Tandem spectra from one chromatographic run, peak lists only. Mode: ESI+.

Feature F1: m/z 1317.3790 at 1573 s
M/Z;RA
386.262;0.168
870.738;0.134
983.499;0.491
1005.780;0.177
1032.979;0.224
1052.878;0.176
1073.864;0.354
1155.624;0.194
1159.975;0.197
1184.812;0.350
1187.125;0.189
1200.899;0.292
1203.441;0.284
1227.760;0.135
1228.804;0.169
1255.143;0.140
1256.258;0.243
1257.161;0.720
1258.769;0.279
1266.670;0.763
1272.067;0.583
1273.185;0.153
1281.049;0.238
1281.930;0.291
1299.026;0.563
1300.092;1.000
1301.104;0.388
1308.892;0.178

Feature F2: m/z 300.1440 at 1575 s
M/Z;RA
106.018;0.022
112.018;0.057
134.875;0.052
138.123;0.027
141.040;0.043
149.010;0.020
161.039;0.171
168.187;0.025
177.086;0.027
188.963;0.075
193.104;0.078
194.040;0.096
195.197;0.153
199.129;0.046
207.154;0.044
219.044;0.059
226.135;0.085
237.124;0.038
239.193;0.033
240.129;0.318
245.087;0.022
254.007;0.051
256.083;0.099
265.044;0.250
282.220;0.163
283.166;1.000

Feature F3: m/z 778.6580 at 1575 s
M/Z;RA
108.107;0.048
121.952;0.046
193.017;0.069
209.011;0.191
221.048;0.628
225.006;0.194
227.022;0.147
235.025;0.055
237.043;1.000
239.058;0.654
243.018;0.097
253.038;0.618
255.053;0.300
269.869;0.042
271.047;0.247
283.277;0.036
283.285;0.036
287.063;0.041
312.976;0.043
429.260;0.042
473.324;0.065
491.340;0.101
507.435;0.160
513.809;0.046
527.334;0.042
559.890;0.045

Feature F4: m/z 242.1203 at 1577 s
M/Z;RA
98.082;0.043
123.073;0.029
158.074;0.032
168.208;0.030
169.105;0.090
179.148;0.034
181.979;1.000
183.000;0.070
184.127;0.075
194.132;0.031
196.127;0.103
198.095;0.029
200.051;0.098
201.111;0.021
206.128;0.070
213.078;0.025
224.201;0.385
225.282;0.104

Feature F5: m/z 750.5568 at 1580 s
M/Z;RA
234.220;0.071
337.089;0.070
345.121;0.086
347.386;0.068
476.563;0.113
479.372;0.094
498.256;0.095
522.148;0.079
604.498;0.072
614.611;0.073
620.369;0.092
624.217;0.072
629.390;0.087
644.347;0.070
652.544;0.074
663.402;0.239
687.825;0.080
689.660;0.071
690.551;0.203
692.363;0.215
708.453;0.092
713.679;0.078
714.567;0.217
715.546;1.000
731.786;0.428
732.577;0.768
733.573;0.745
741.058;0.375

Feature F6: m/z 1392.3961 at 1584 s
M/Z;RA
517.477;0.233
723.936;0.563
1064.394;0.455
1255.975;0.379
1276.070;0.442
1330.318;1.000
1340.638;0.695
1375.426;0.626

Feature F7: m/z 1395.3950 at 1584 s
M/Z;RA
643.448;0.517
784.014;0.105
891.490;0.361
964.025;0.208
1089.083;0.701
1145.477;0.608
1149.385;0.492
1179.838;0.325
1222.054;0.621
1233.398;0.650
1258.871;0.548
1262.819;0.853
1280.959;0.091
1289.978;0.296
1290.991;1.000
1347.977;0.108
1357.621;0.605
1359.410;0.398
1376.795;0.899
1377.876;0.511

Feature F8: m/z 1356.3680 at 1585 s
M/Z;RA
117.085;0.295
133.836;0.291
140.081;0.360
149.045;0.927
171.894;0.297
182.036;0.320
220.231;0.245
221.085;1.000
223.079;0.401
225.042;0.708
239.092;0.523
278.937;0.275
281.051;0.785
282.051;0.485
283.049;0.487
283.736;0.299
299.060;0.454
316.684;0.307
326.094;0.284
356.071;0.414
357.071;0.451
445.434;0.275
817.924;0.326
901.430;0.327
1093.454;0.308
1185.395;0.316
1295.922;0.323
1341.277;0.570

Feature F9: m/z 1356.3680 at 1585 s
M/Z;RA
281.078;0.250
282.024;0.183
283.046;0.190
326.937;0.154
328.048;0.211
328.976;0.180
340.963;0.474
342.145;0.208
343.134;0.290
343.933;0.161
355.075;0.590
356.057;0.929
357.013;0.793
358.074;0.404
358.999;0.220
360.009;0.146
417.028;0.143
429.104;0.523
429.997;0.607
431.059;1.000
432.075;0.619
433.125;0.360
502.991;0.299
504.102;0.299
505.105;0.313
506.090;0.329
506.967;0.278
1323.027;0.155

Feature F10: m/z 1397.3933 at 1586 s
M/Z;RA
337.152;0.487
567.031;0.472
891.930;0.284
897.673;0.507
908.491;0.154
977.086;0.109
997.107;0.333
1052.923;0.100
1104.098;0.513
1144.805;0.325
1149.151;0.192
1151.012;0.092
1243.299;0.096
1282.033;0.105
1334.921;0.445
1337.067;0.453
1338.102;0.171
1339.064;0.326
1339.738;0.371
1343.966;0.313
1351.730;0.484
1354.352;0.410
1362.037;0.287
1363.125;0.257
1369.054;0.141
1378.835;0.392
1380.217;1.000
1380.892;0.102

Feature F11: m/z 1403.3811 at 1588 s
M/Z;RA
629.586;0.110
1006.227;0.089
1037.191;0.142
1068.985;0.204
1074.233;0.126
1084.954;0.091
1105.080;0.114
1207.824;0.150
1217.912;0.091
1230.741;0.091
1244.906;0.123
1271.808;0.129
1284.610;0.122
1286.167;0.091
1300.834;0.088
1302.343;0.220
1342.299;0.242
1343.183;0.234
1344.098;0.232
1345.313;0.099
1346.284;0.117
1356.927;0.113
1360.157;0.103
1367.761;0.228
1385.252;1.000
1386.097;0.251
1394.246;0.130
1395.050;0.109

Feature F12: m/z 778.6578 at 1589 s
M/Z;RA
95.085;0.053
128.932;0.038
169.988;0.044
171.120;0.049
193.017;0.090
209.012;0.256
211.028;0.055
221.048;0.756
222.891;0.050
225.008;0.168
227.023;0.150
237.043;1.000
239.059;0.624
243.018;0.114
253.038;0.533
255.053;0.252
271.048;0.222
447.471;0.046
491.337;0.060
507.442;0.108
519.444;0.050
521.463;0.058
535.420;0.036
535.468;0.052
567.796;0.042
652.379;0.043
664.379;0.047

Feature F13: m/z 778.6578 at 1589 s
M/Z;RA
507.330;0.022
731.437;0.070
742.860;0.117
743.541;1.000
760.596;0.093
761.488;0.189

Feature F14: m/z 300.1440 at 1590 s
M/Z;RA
92.003;0.156
107.065;0.043
140.175;0.077
146.959;0.054
167.989;0.066
182.201;0.073
184.096;0.044
188.178;0.052
197.193;0.080
208.132;0.047
211.828;0.046
216.070;0.051
226.038;0.156
237.298;0.211
238.291;0.115
240.220;0.670
254.179;0.145
257.885;0.116
264.314;0.274
265.188;0.232
266.166;0.111
282.233;0.440
283.265;1.000

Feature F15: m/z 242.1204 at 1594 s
M/Z;RA
97.107;0.030
98.069;0.052
113.131;0.056
121.064;0.025
122.106;0.020
124.072;0.021
137.140;0.022
153.161;0.026
156.199;0.023
157.141;0.055
168.119;0.046
169.134;0.158
171.177;0.038
178.190;0.029
182.001;1.000
182.969;0.178
195.894;0.063
197.047;0.045
198.158;0.038
200.206;0.056
206.125;0.057
207.098;0.056
224.187;0.307
225.224;0.128

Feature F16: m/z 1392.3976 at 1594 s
M/Z;RA
283.079;0.051
426.144;0.042
734.658;0.091
988.934;0.053
1096.238;0.078
1103.948;0.060
1112.405;0.107
1184.677;0.045
1231.203;0.101
1243.144;0.044
1257.515;0.077
1261.218;0.189
1263.290;0.112
1289.360;0.042
1291.074;0.088
1293.265;0.046
1305.638;0.090
1319.653;0.090
1327.934;0.117
1331.629;0.066
1333.057;0.324
1334.138;0.141
1334.851;0.088
1338.964;0.047
1345.957;0.124
1358.121;0.049
1374.961;0.947
1376.020;1.000

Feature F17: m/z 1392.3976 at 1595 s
M/Z;RA
727.482;0.056
1020.406;0.067
1050.122;0.077
1057.938;0.122
1111.221;0.052
1147.913;0.053
1246.897;0.058
1257.902;0.082
1260.211;0.052
1262.064;0.086
1278.388;0.073
1297.247;0.135
1304.873;0.081
1317.203;0.100
1318.199;0.126
1327.171;0.108
1330.925;0.059
1332.064;0.257
1333.147;0.102
1334.400;0.080
1340.843;0.089
1348.334;0.074
1349.666;0.128
1356.431;0.063
1357.131;0.074
1357.896;0.060
1374.093;0.835
1374.906;1.000

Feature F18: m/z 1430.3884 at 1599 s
M/Z;RA
124.004;0.378
148.049;0.363
149.045;0.749
207.032;0.474
221.085;1.000
223.080;0.592
225.040;0.744
226.042;0.484
281.052;0.809
299.061;0.808
299.320;0.366
316.349;0.331
343.027;0.371
361.024;0.462
390.847;0.316
405.360;0.304
480.940;0.368
588.595;0.384
762.590;0.389
765.441;0.333
770.168;0.352
825.387;0.339
1291.015;0.323

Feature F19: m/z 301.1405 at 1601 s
M/Z;RA
74.046;0.027
111.005;0.030
116.961;0.116
123.158;0.030
151.108;0.057
156.155;0.025
159.174;0.032
165.147;0.093
167.131;0.035
186.922;0.172
209.085;0.065
211.054;0.050
218.932;0.059
240.151;0.426
245.198;0.133
259.171;0.032
259.922;0.164
263.283;0.041
272.234;0.106
273.256;0.030
283.176;1.000

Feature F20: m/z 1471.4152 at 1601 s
M/Z;RA
633.293;0.399
1048.958;0.303
1381.202;0.146
1397.560;0.613
1413.846;0.301
1414.805;0.299
1415.802;0.394
1416.892;0.238
1450.049;1.000
1452.896;0.309
1459.946;0.461

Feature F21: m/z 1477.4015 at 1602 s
M/Z;RA
401.410;0.200
520.177;0.231
597.607;0.061
976.035;0.136
1070.940;0.091
1233.059;0.216
1262.955;0.360
1297.127;0.163
1308.799;0.168
1337.125;0.268
1361.170;0.255
1395.975;0.305
1403.336;0.180
1416.078;0.054
1417.315;0.739
1422.030;0.344
1425.374;0.074
1428.539;0.090
1437.772;0.299
1447.270;0.147
1447.980;0.381
1449.021;0.095
1450.235;0.055
1458.924;0.255
1459.860;1.000
1462.022;0.309
1474.729;0.304

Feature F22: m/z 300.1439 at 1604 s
M/Z;RA
109.937;0.046
113.992;0.240
137.085;0.144
155.185;0.046
157.160;0.040
166.100;0.191
168.050;0.180
172.136;0.078
179.169;0.101
184.086;0.035
206.130;0.142
209.146;0.042
213.105;0.050
224.014;0.068
225.166;0.064
239.295;0.084
240.096;0.231
241.003;0.036
259.000;0.035
264.267;0.397
265.274;0.138
266.237;0.117
282.267;0.547
283.175;1.000

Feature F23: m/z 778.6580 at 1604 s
M/Z;RA
91.055;0.033
107.934;0.032
153.835;0.034
193.017;0.071
202.212;0.035
209.012;0.269
221.048;0.705
225.007;0.136
227.022;0.148
237.043;1.000
239.059;0.698
239.104;0.033
243.018;0.087
247.186;0.034
253.038;0.604
255.054;0.273
270.123;0.032
271.049;0.260
276.136;0.039
295.945;0.042
312.000;0.038
396.866;0.036
507.440;0.048
536.574;0.052
581.587;0.032
651.227;0.046
760.806;0.036
776.416;0.036

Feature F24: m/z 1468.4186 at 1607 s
M/Z;RA
603.507;0.060
843.916;0.204
1017.757;0.131
1155.960;0.131
1164.436;0.287
1267.946;0.215
1335.569;0.176
1378.286;0.056
1394.027;0.086
1401.837;0.347
1407.691;0.078
1408.318;0.577
1421.745;0.213
1422.499;0.049
1448.861;0.207
1449.912;1.000
1451.125;0.521

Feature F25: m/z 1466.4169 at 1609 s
M/Z;RA
581.337;0.096
689.537;0.064
703.475;0.064
885.961;0.102
888.400;0.116
911.840;0.050
924.562;0.065
987.445;0.048
1179.159;0.090
1184.666;0.069
1203.725;0.048
1221.227;0.308
1249.787;0.066
1296.942;0.186
1353.495;0.068
1377.128;0.083
1382.421;0.136
1385.175;0.093
1403.794;0.114
1406.844;0.143
1407.957;0.105
1419.806;0.073
1420.911;0.171
1425.367;0.045
1437.941;0.094
1448.895;1.000
1449.963;0.349
1451.204;0.071

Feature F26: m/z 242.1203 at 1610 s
M/Z;RA
83.081;0.021
95.106;0.040
97.037;0.046
98.106;0.101
99.107;0.026
125.092;0.021
127.047;0.027
128.160;0.023
165.127;0.024
169.086;0.133
181.946;1.000
183.052;0.128
184.161;0.073
185.077;0.036
195.104;0.053
196.208;0.066
199.129;0.054
200.145;0.139
206.136;0.073
207.085;0.070
208.974;0.022
210.159;0.040
223.128;0.098
224.135;0.670
225.176;0.125

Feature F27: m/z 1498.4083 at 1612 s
M/Z;RA
325.056;0.228
340.981;0.240
344.845;0.022
354.981;0.874
384.960;0.049
415.001;0.083
427.736;0.109
429.074;0.479
503.072;1.000
503.937;0.025
575.951;0.075
577.113;0.069
1135.869;0.042
1168.849;0.040
1185.484;0.045
1241.169;0.076
1243.007;0.027
1449.762;0.257
1464.409;0.255
1480.081;0.178

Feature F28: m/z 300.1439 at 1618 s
M/Z;RA
167.952;0.065
225.273;0.038
236.069;0.048
238.090;0.073
240.068;0.212
242.261;0.169
242.945;0.114
254.084;0.082
259.187;0.034
265.245;0.104
266.081;0.052
271.026;0.036
271.874;0.078
282.299;1.000
283.237;0.844
284.183;0.112

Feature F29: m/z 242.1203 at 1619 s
M/Z;RA
98.076;0.046
100.108;0.029
113.134;0.044
114.010;0.036
122.058;0.026
123.100;0.030
142.124;0.034
146.808;0.030
159.993;0.027
165.214;0.066
169.014;0.186
181.078;0.030
182.114;1.000
183.069;0.207
184.204;0.151
185.106;0.033
196.228;0.055
197.242;0.048
199.033;0.034
200.051;0.242
205.238;0.067
206.226;0.065
207.262;0.039
214.189;0.043
224.108;0.740
225.119;0.253
225.891;0.027

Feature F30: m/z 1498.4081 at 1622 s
M/Z;RA
324.897;0.058
354.946;0.120
358.891;0.091
429.062;0.256
851.757;0.038
992.856;0.066
994.509;0.040
1033.125;0.038
1055.853;0.067
1082.614;0.036
1250.866;0.057
1277.830;0.068
1382.011;0.040
1408.290;0.115
1424.095;0.087
1434.891;0.040
1438.151;0.137
1440.291;0.041
1441.125;0.041
1447.105;0.056
1449.774;0.209
1450.867;0.158
1451.731;0.213
1453.164;0.075
1454.133;0.069
1463.617;0.066
1479.925;1.000
1480.911;0.830

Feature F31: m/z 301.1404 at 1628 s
M/Z;RA
97.097;0.457
106.001;0.233
111.144;0.167
112.987;0.158
124.046;0.119
147.041;0.121
152.174;0.067
153.035;0.164
158.904;0.323
164.982;0.170
166.090;0.086
173.021;0.240
188.978;0.562
205.232;0.336
209.047;0.140
213.252;0.313
215.105;0.117
223.196;0.124
237.892;0.051
241.190;0.184
243.259;0.386
245.207;0.277
259.155;0.320
265.020;0.207
273.806;0.147
283.226;1.000
285.168;0.279

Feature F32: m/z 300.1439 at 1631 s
M/Z;RA
92.982;0.044
104.917;0.054
105.963;0.072
107.089;0.030
109.003;0.060
114.033;0.040
140.119;0.028
158.104;0.045
171.018;0.051
209.251;0.041
239.979;0.177
242.828;0.020
254.243;0.210
258.020;0.069
267.143;0.043
282.178;0.946
283.141;1.000
283.901;0.082

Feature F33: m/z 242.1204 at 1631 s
M/Z;RA
91.072;0.024
97.080;0.038
98.062;0.109
99.099;0.037
109.097;0.032
130.918;0.030
136.018;0.047
138.084;0.033
142.159;0.080
152.088;0.025
154.016;0.071
167.979;0.041
169.124;0.106
171.893;0.072
178.984;0.030
180.861;0.106
181.944;1.000
183.068;0.172
184.197;0.067
196.247;0.077
198.201;0.065
199.783;0.209
205.134;0.041
206.120;0.136
207.142;0.050
214.111;0.101
224.088;0.577
224.986;0.277

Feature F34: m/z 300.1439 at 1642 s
M/Z;RA
96.942;0.194
110.959;0.032
121.047;0.128
148.938;0.022
152.103;0.219
159.077;0.034
180.102;0.076
184.202;0.108
197.075;0.217
206.036;0.090
208.259;0.219
212.194;0.111
215.091;0.074
219.076;0.214
221.966;0.310
225.081;0.061
227.181;0.113
237.214;0.036
239.913;0.594
258.767;0.209
265.180;0.109
282.112;1.000
283.160;0.716

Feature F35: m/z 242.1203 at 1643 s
M/Z;RA
74.097;0.020
98.067;0.031
101.138;0.028
105.997;0.034
108.053;0.025
111.122;0.021
120.937;0.027
122.089;0.024
128.161;0.039
136.986;0.028
142.150;0.027
156.172;0.055
165.137;0.032
168.206;0.044
169.122;0.148
181.965;1.000
182.959;0.193
184.125;0.070
196.173;0.091
197.147;0.043
200.175;0.102
206.175;0.030
213.220;0.024
214.186;0.088
223.233;0.158
224.166;0.427
225.253;0.139

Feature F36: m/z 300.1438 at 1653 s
M/Z;RA
109.060;0.084
123.025;0.025
168.074;0.046
171.032;0.027
179.154;0.079
185.977;0.045
197.218;0.037
200.019;0.037
215.020;0.037
240.149;0.197
242.149;0.045
245.071;0.043
247.243;0.083
280.254;0.080
282.215;0.233
283.247;1.000
283.971;0.062

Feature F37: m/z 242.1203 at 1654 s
M/Z;RA
95.040;0.030
98.103;0.074
115.985;0.021
119.103;0.021
123.123;0.023
136.984;0.096
138.048;0.033
142.098;0.042
147.102;0.029
156.124;0.026
162.192;0.023
165.045;0.049
166.073;0.026
169.071;0.162
171.098;0.026
179.177;0.056
181.107;0.059
182.012;1.000
183.060;0.227
184.141;0.112
184.915;0.021
195.176;0.046
197.229;0.037
214.024;0.022
223.178;0.094
224.218;0.638
226.114;0.041

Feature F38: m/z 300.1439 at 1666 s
M/Z;RA
90.084;0.199
111.145;0.073
114.139;0.045
124.062;0.046
151.867;0.147
156.196;0.119
160.171;0.289
166.985;0.043
168.082;0.201
171.089;0.086
181.151;0.060
182.018;0.212
227.060;0.052
236.255;0.036
240.155;0.644
240.962;0.148
265.320;0.295
282.281;0.544
283.229;1.000
283.993;0.099

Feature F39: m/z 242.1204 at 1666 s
M/Z;RA
98.099;0.072
113.124;0.030
120.160;0.022
122.149;0.025
126.038;0.026
130.022;0.027
136.040;0.033
137.018;0.083
138.109;0.023
142.092;0.037
143.154;0.070
154.111;0.068
165.064;0.021
169.006;0.111
181.906;1.000
182.810;0.194
184.143;0.058
196.159;0.154
197.251;0.054
200.145;0.137
201.216;0.028
205.250;0.051
206.165;0.042
207.172;0.053
214.270;0.058
224.147;0.426
225.153;0.283
225.933;0.080

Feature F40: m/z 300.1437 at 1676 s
M/Z;RA
154.997;0.164
160.171;0.081
167.853;0.055
179.097;0.098
212.035;0.230
231.113;0.053
233.154;0.044
240.103;0.510
242.089;0.145
245.256;0.177
253.236;0.028
254.066;0.290
257.841;0.046
263.939;0.079
265.266;0.130
283.266;1.000

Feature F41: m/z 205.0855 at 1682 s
M/Z;RA
104.114;0.167
105.099;0.075
149.057;1.000
163.214;0.035
164.071;0.097
187.005;0.131

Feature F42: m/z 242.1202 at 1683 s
M/Z;RA
98.122;0.075
108.105;0.034
130.071;0.043
142.042;0.059
151.105;0.031
165.155;0.049
168.188;0.083
169.162;0.147
182.068;1.000
183.026;0.120
195.195;0.042
196.214;0.156
197.146;0.049
200.153;0.141
201.242;0.024
206.212;0.040
214.128;0.044
224.208;0.659
225.162;0.229

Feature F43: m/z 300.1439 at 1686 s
M/Z;RA
84.025;0.054
98.079;0.128
152.975;0.027
182.093;0.116
207.060;0.163
211.135;0.092
212.156;0.042
223.050;0.106
224.190;0.127
228.116;0.120
229.065;0.044
237.121;0.226
238.234;0.082
239.984;0.221
240.950;0.240
242.146;0.243
243.262;0.139
245.258;0.279
250.977;0.062
254.953;0.037
256.994;0.030
264.161;0.103
265.294;0.198
282.158;1.000
283.114;0.874
290.738;0.186

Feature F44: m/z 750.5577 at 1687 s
M/Z;RA
309.197;0.149
415.378;0.101
432.934;0.081
492.418;0.130
506.095;0.086
533.400;0.079
562.236;0.223
614.244;0.154
620.293;0.086
632.018;0.093
634.267;0.094
637.334;0.091
663.295;0.109
677.273;0.126
689.741;0.212
690.497;0.413
691.814;0.098
692.505;0.204
714.666;0.243
715.514;0.341
716.476;0.108
718.049;0.175
722.634;0.082
727.990;0.140
731.858;0.333
732.542;1.000
733.476;0.494
741.420;0.206

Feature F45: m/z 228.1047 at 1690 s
M/Z;RA
86.029;0.026
88.101;0.045
94.996;0.025
96.954;0.026
109.080;0.061
112.126;0.073
121.038;0.033
134.085;0.043
137.108;0.028
154.109;0.056
156.040;0.076
164.122;0.057
166.118;0.072
168.049;0.430
169.135;0.283
170.039;0.515
182.174;0.098
186.081;0.422
186.954;0.312
187.964;0.105
191.146;0.062
192.171;0.180
204.902;0.065
210.091;1.000
211.054;0.688
226.028;0.062

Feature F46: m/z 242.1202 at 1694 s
M/Z;RA
98.099;0.069
105.928;0.084
111.034;0.025
126.089;0.032
142.128;0.043
151.146;0.026
157.190;0.031
160.203;0.028
168.142;0.033
169.150;0.189
178.996;0.023
181.996;1.000
182.895;0.168
183.824;0.067
194.973;0.020
196.057;0.156
197.139;0.063
199.104;0.039
200.065;0.141
213.179;0.040
214.061;0.035
224.053;0.747
225.165;0.326
225.801;0.036

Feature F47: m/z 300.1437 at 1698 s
M/Z;RA
106.094;0.074
114.114;0.125
137.066;0.075
153.098;0.024
164.000;0.060
168.203;0.073
200.070;0.052
212.062;0.109
218.752;0.037
220.167;0.024
225.090;0.059
230.142;0.035
240.195;0.380
255.224;0.031
256.095;0.054
259.031;0.038
276.967;0.026
282.182;0.507
283.242;1.000

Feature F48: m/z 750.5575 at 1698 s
M/Z;RA
102.127;0.612
159.179;0.328
182.854;0.339
289.904;0.427
297.047;0.421
308.122;0.366
311.064;0.358
455.914;0.359
554.920;0.491
567.470;0.389
652.342;0.386
750.566;1.000

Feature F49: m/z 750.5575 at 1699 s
M/Z;RA
369.250;0.069
379.281;0.068
385.286;0.072
446.221;0.085
478.448;0.062
507.441;0.072
546.261;0.066
576.589;0.066
604.518;0.061
614.435;0.078
639.552;0.115
646.358;0.057
662.580;0.081
663.531;0.146
665.448;0.142
676.617;0.061
677.599;0.100
689.504;0.066
690.539;0.182
691.651;0.139
692.454;0.145
711.622;0.056
714.780;0.111
715.658;0.278
716.442;0.076
731.816;0.285
732.623;1.000
733.571;0.218

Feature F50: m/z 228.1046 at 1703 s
M/Z;RA
98.025;0.071
99.093;0.074
105.993;0.080
109.097;0.074
111.051;0.081
112.045;0.116
115.969;0.079
133.962;0.087
136.171;0.077
147.025;0.123
155.190;0.070
166.863;0.121
168.043;0.694
168.992;0.096
170.000;0.878
171.089;0.088
172.036;0.167
175.071;0.074
182.072;0.356
186.191;0.178
187.059;0.770
188.025;0.130
192.146;0.520
193.167;0.192
195.950;0.171
198.830;0.080
210.132;0.728
211.102;1.000

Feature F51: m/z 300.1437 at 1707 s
M/Z;RA
88.018;0.038
90.114;0.046
114.154;0.028
137.040;0.087
142.094;0.037
148.091;0.026
154.100;0.050
156.029;0.055
168.102;0.077
179.093;0.090
212.154;0.066
216.032;0.033
225.953;0.038
227.105;0.089
236.041;0.021
237.173;0.154
240.069;0.515
243.265;0.120
246.106;0.078
254.179;0.022
258.124;0.225
271.058;0.056
273.047;0.087
282.105;0.712
283.214;1.000

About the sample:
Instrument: LTQ Velos ETD
Study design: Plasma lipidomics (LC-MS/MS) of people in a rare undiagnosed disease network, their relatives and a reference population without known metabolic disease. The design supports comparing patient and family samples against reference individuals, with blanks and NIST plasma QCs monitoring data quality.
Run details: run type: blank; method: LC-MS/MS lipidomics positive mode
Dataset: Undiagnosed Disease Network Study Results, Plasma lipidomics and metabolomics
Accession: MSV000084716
